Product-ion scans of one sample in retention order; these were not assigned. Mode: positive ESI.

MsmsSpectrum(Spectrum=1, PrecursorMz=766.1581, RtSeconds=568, peak_mz=np.array([766.148,225.061,297.088,233.087,601.495,764.213,140.149,244.170,416.046,747.595,282.048,180.979,443.186,341.010,356.074,196.991,397.259,245.134,283.042,302.058,390.069,249.077,435.271,194.999,750.669,440.215,300.066,164.985]), intensity=np.array([100,40,36,29,26,26,25,25,25,25,24,23,23,22,22,22,21,21,21,19,19,18,18,17,17,17,16,15]))

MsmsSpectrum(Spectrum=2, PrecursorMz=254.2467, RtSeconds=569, peak_mz=np.array([254.251,180.167,167.141,195.216,211.099,156.098]), intensity=np.array([100,21,21,19,12,3]))

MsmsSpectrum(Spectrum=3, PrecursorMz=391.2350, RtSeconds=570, peak_mz=np.array([177.088,283.145,207.096,359.208,373.379,83.062,389.393,149.021,335.291,389.260,208.105,332.153,133.084,107.084,281.047,329.201,349.076,300.246]), intensity=np.array([100,58,38,25,17,16,15,15,15,15,12,12,12,11,10,9,8,4]))

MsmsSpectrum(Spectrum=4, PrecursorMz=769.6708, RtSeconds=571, peak_mz=np.array([769.673,179.000,267.088,164.983,281.104,117.091,767.147,194.993,229.001,232.995,179.998,531.881,469.204,181.003,214.047,196.995,166.981,648.482,231.001,517.411,767.856,541.376,630.524,198.963,701.513,199.979,472.284,765.574]), intensity=np.array([100,29,19,19,14,13,8,7,7,7,7,7,7,7,7,6,6,6,6,6,6,6,6,6,5,5,5,5]))

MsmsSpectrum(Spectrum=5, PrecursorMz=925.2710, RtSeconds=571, peak_mz=np.array([922.006,923.010,355.066,371.096,341.017,789.985,445.118,356.083,372.098,342.012,285.003,453.959,341.069,429.085,297.082,281.052,431.084,678.981,175.989,239.001,360.022,299.067,229.922,357.058,282.048,247.934,267.000,430.086]), intensity=np.array([100,58,44,40,19,15,15,15,13,11,11,11,11,11,11,10,10,10,9,9,9,8,8,8,8,8,7,7]))

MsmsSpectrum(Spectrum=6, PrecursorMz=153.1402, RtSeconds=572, peak_mz=np.array([153.138,124.089,135.055,111.075]), intensity=np.array([100,12,12,4]))

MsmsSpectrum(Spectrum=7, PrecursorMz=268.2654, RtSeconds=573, peak_mz=np.array([268.266,95.087,210.090,108.076,139.151]), intensity=np.array([100,19,17,16,11]))

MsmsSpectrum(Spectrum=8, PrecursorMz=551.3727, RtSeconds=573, peak_mz=np.array([325.105,520.791,223.058,505.461,410.397,295.270,521.289,283.283,549.471,282.287,310.310,268.262,438.326,515.430,421.371]), intensity=np.array([100,95,87,87,86,84,82,81,76,72,71,69,56,47,21]))

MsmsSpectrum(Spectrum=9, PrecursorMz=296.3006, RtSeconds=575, peak_mz=np.array([254.257,167.034,117.958]), intensity=np.array([100,56,54]))

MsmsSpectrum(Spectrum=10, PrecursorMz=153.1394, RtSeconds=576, peak_mz=np.array([153.143,135.089,127.047]), intensity=np.array([100,9,5]))

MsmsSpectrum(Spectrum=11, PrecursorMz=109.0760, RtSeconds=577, peak_mz=np.array([109.077,89.508]), intensity=np.array([100,7]))

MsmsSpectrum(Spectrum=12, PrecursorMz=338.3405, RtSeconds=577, peak_mz=np.array([338.336,177.166,198.184,95.085,303.301,297.319,321.324,252.150]), intensity=np.array([100,30,26,25,21,15,15,6]))

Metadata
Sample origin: Homo sapiens
Mass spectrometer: maXis
Preparation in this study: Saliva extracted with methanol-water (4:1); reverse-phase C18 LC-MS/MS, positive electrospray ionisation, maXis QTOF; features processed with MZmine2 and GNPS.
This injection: clinical group: healthy, caries free; material: saliva; method: C18 reverse phase, ESI positive, maXis; dentition stage: Mixed; extract: methanol-water (4:1)
Dataset: Children Saliva
Keywords: Saliva Childhood Caries Health
